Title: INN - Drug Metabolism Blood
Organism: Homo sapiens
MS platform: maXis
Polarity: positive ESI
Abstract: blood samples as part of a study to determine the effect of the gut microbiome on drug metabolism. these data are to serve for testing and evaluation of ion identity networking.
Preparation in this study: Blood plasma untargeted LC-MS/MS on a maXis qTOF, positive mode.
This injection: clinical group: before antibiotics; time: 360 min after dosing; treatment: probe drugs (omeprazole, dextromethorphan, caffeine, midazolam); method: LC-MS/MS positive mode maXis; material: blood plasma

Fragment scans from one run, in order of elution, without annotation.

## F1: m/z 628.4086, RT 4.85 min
# intense
628.413
# moderate
80.947,101.095,103.075,139.036,159.138,195.101,238.175,252.161,266.175,297.203,345.183,346.241,353.928,365.294,395.023,407.758,552.691,564.341,606.749,626.388,626.731

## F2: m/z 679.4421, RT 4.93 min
# intense
679.447
# moderate
194.121,201.112,205.151,325.165,339.225,397.175,397.886,479.507,504.654,520.736,523.474,547.675,560.896,567.217,575.880,585.544,609.026,618.310,651.419,654.385,677.437

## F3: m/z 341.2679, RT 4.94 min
# intense
341.269
# moderate
188.923,197.045,250.779,269.103,325.257

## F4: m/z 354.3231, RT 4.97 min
# intense
313.297,331.309,354.325
# moderate
77.005,95.015,97.016,99.064,103.059,111.068,113.078,115.963,127.093,129.077,131.084,135.092,141.113,147.087,220.184,295.285,314.298,332.311,334.305

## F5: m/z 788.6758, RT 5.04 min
# intense
184.075
# moderate
80.947,85.093,86.095,125.002,133.088,176.983,185.077,424.103,456.745,488.711,513.773,520.763,549.011,577.613,610.979,693.511,703.017,744.835,784.571,786.592
# faint
616.642

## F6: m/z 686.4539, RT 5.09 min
# intense
686.450
# moderate
99.080,101.096,121.014,190.139,190.903,195.102,202.136,238.933,255.122,300.143,333.208,353.281,386.953,432.986,486.784,499.299,513.610,629.784,633.158,647.076,683.446

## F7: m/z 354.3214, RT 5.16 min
# intense
313.293,331.308,354.320
# moderate
75.024,77.007,84.087,89.039,99.064,107.050,113.023,113.082,118.077,156.991,191.180,198.183,312.279,314.301,332.309,333.311,337.958,341.192,349.316

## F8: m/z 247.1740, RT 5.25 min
# intense
124.087
# moderate
125.089,185.121,221.153,233.892,235.891
# faint
126.147

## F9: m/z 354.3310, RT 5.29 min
# intense
331.306
# moderate
95.014,97.104,99.063,101.040,131.086,133.102,135.120,139.929,145.111,148.122,161.126,161.186,203.184,207.178,213.209,295.283,313.294,319.300,320.291,336.327,337.311

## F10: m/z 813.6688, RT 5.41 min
# intense
184.074
# faint
162.916,185.078,244.840,245.195,419.230,431.082,485.660,545.271,545.714,547.283,581.758,592.172,612.614,641.345,692.447,710.015,751.887,810.585,811.601,811.703,812.026

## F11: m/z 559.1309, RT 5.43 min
# intense
559.132
# moderate
301.214,302.209,339.249,357.035,373.103
# faint
112.937,187.142,221.058,283.189,293.256,342.777,343.259,346.786,354.192,355.065,372.097,375.097,461.287,494.213,527.340,557.529

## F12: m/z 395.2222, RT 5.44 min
# intense
158.998,170.994,313.168,331.182,349.186,367.200
# moderate
137.135,160.002,173.012,184.024,189.007,227.052,253.073,314.174,315.168,332.178,333.171,354.189,368.205,370.191,372.215,374.210

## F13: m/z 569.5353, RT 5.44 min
# intense
569.536
# moderate
189.154,283.285,310.339,332.305,479.737,481.312,525.302,552.515,566.574,567.392
# faint
129.081,184.886,243.209,281.295,310.170,310.317,340.169,449.298,526.346,553.532,566.448

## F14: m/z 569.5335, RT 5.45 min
# intense
569.535
# moderate
279.083,283.272,311.314,317.254,349.190,377.158,529.314,549.441,551.528,551.896
# faint
121.958,226.117,314.766,365.897,374.232,385.166,446.673,449.209,513.296,525.252,548.568

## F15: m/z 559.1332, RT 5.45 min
# intense
559.130
# moderate
82.946,221.193,223.068,229.146,236.166,244.163,247.164,261.896,284.813,293.134,339.256,340.268,372.095,373.066,373.100,435.802,513.206,522.619,529.287,542.370,557.384

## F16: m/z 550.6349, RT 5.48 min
# intense
550.636
# moderate
143.109,153.021,175.095,197.077,237.098,258.142,260.908,288.872,296.333,300.345,312.678,349.170,375.230,404.751,490.899,548.326
# faint
353.270

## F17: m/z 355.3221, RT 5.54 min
# intense
77.006,295.286,313.298,331.305
# moderate
75.024,78.006,95.015,99.062,103.058,111.066,131.089,132.092,135.086,147.083,168.181,220.221,265.884,314.303,330.344,332.307,353.154,355.319

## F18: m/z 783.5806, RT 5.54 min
# intense
184.074
# moderate
781.011,783.575
# faint
124.988,258.893,394.054,407.221,413.793,500.253,551.486,566.028,592.946,632.254,701.941,710.445,726.349,762.339,769.650,780.030,780.550,780.924,781.524

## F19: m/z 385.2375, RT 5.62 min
# intense
385.236
# moderate
90.975,131.004,133.035,160.978,184.075,184.893,288.985,315.225,315.812,338.346,343.813,362.786,383.220,383.316

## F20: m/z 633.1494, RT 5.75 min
# intense
633.152
# moderate
224.064,356.083,372.105,373.102
# faint
138.144,208.910,222.090,227.043,265.021,284.817,332.105,334.155,355.075,357.066,360.022,380.200,431.097,449.662,477.375,566.486,631.461

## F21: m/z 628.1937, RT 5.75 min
# intense
223.061,355.068,356.070,357.074,371.101,372.106,373.099,431.089,447.114
# moderate
136.050,190.899,207.033,247.003,267.001,281.051,297.082,299.219,331.098,343.011,359.035,445.124,625.354

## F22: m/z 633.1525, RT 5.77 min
# intense
633.149
# moderate
199.083,223.068,240.850,277.148,299.143,301.064,321.247,323.107,331.097,343.104,352.822,355.074,356.018,372.104,373.093,430.169,439.179,447.118,629.548,630.080,631.035

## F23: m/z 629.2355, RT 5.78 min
# intense
331.103,629.237
# moderate
140.065,190.859,223.070,269.138,291.037,300.061,313.094,318.800,331.052,332.110,343.102,355.072,373.109,393.186,411.712,429.088,445.126,491.245,588.829,626.352

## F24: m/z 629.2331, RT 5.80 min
# intense
331.105
# moderate
114.058,121.012,190.908,209.081,247.872,284.813,301.056,332.108,343.066,343.101,371.070,371.099,372.110,373.115,375.295,444.824,550.900,565.189,613.578,627.452,627.491

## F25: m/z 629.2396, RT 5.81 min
# intense
331.101,629.231
# moderate
80.948,207.036,223.062,225.071,226.963,230.090,231.113,332.107,343.058,343.099,355.076,356.085,359.027,373.291,383.334,447.379,479.219,626.295,626.452,627.513

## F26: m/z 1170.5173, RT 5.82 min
# intense
299.140,585.271
# moderate
300.141,584.262,586.273,587.268,831.895
# faint
388.168,588.285,611.319,643.603,721.394,723.473,735.727,738.802,753.078,851.597,872.415,883.436,1064.774,1126.929,1136.706

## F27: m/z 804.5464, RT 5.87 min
# intense
184.074,622.477,804.542
# moderate
146.987,216.181,219.175,259.139,280.939,314.273,371.814,400.828,403.333,410.996,426.906,437.987,599.497,619.618,621.468,668.599,719.580,745.473,781.581

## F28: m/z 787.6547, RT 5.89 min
# intense
184.074
# moderate
185.080,783.575,784.581
# faint
99.044,244.031,265.270,315.188,342.767,393.740,431.263,438.674,452.731,475.267,480.672,618.469,619.525,620.518,648.488,749.398,769.655,785.622

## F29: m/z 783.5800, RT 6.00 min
# intense
184.074
# moderate
783.570
# faint
102.922,125.002,184.178,185.081,186.080,301.870,308.990,311.241,335.155,363.289,409.769,410.765,556.983,568.635,619.476,620.199,632.536,647.563,648.559,651.424

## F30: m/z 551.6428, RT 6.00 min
# intense
140.069,180.881,216.923,252.099,265.967,322.897,384.718,385.168,385.693,385.968,404.835,421.314,441.153,449.824,463.366,467.667,471.386,485.904,489.214,525.311
# moderate
190.901,497.435
